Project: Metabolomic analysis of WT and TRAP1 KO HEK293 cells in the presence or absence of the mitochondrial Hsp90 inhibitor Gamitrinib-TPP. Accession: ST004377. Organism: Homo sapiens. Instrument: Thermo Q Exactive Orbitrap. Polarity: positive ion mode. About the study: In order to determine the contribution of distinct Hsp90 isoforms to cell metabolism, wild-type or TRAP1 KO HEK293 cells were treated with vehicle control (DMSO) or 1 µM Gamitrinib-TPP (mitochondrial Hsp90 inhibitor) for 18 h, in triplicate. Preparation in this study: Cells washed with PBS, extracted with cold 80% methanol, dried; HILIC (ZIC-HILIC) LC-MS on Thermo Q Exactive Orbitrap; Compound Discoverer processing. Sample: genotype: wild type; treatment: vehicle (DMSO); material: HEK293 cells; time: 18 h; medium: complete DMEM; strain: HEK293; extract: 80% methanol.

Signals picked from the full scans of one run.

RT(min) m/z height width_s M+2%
2.08 125.071 7.4e5 6 -
2.08 453.167 5.4e5 12 7
2.08 473.265 4.0e5 11 -
2.36 125.071 8.4e5 43 -
2.36 171.149 7.6e5 13 -
2.40 520.333 3.0e5 14 -
2.42 152.107 3.1e5 12 -
2.45 476.307 5.0e5 13 5
2.47 432.280 6.9e5 12 3
2.49 83.060 1.9e6 35 -
2.51 388.254 7.8e5 12 3
2.58 344.228 6.7e5 11 3
2.65 81.045 1.4e6 5 -
2.65 300.202 3.0e5 11 -
2.80 192.160 5.4e5 13 -
2.84 114.091 1.1e7 12 -
2.84 81.045 1.4e6 7 -
2.84 227.175 8.1e5 8 -
2.84 115.095 7.6e5 12 -
2.87 95.060 5.1e5 116 -
2.89 195.123 5.5e5 11 -
2.89 160.076 5.2e5 11 -
2.93 198.053 3.5e5 11 -
3.02 81.045 1.5e6 11 -
3.09 267.145 6.9e5 8 -
3.11 151.097 6.3e5 5 -
3.16 124.087 2.5e6 9 -
3.20 165.051 3.9e5 73 -
3.27 125.071 9.6e5 38 -
3.33 79.021 7.7e5 7 -
3.35 298.097 1.2e6 30 4
3.40 83.060 1.6e6 18 -
3.40 81.045 1.4e6 5 -
3.46 79.021 9.6e5 20 5
3.57 123.055 2.0e6 25 1
3.78 81.045 1.5e6 19 -
3.80 83.060 1.6e6 5 -
3.95 167.093 1.5e6 25 -
3.98 83.060 1.7e6 9 -
4.07 81.045 1.5e6 9 -
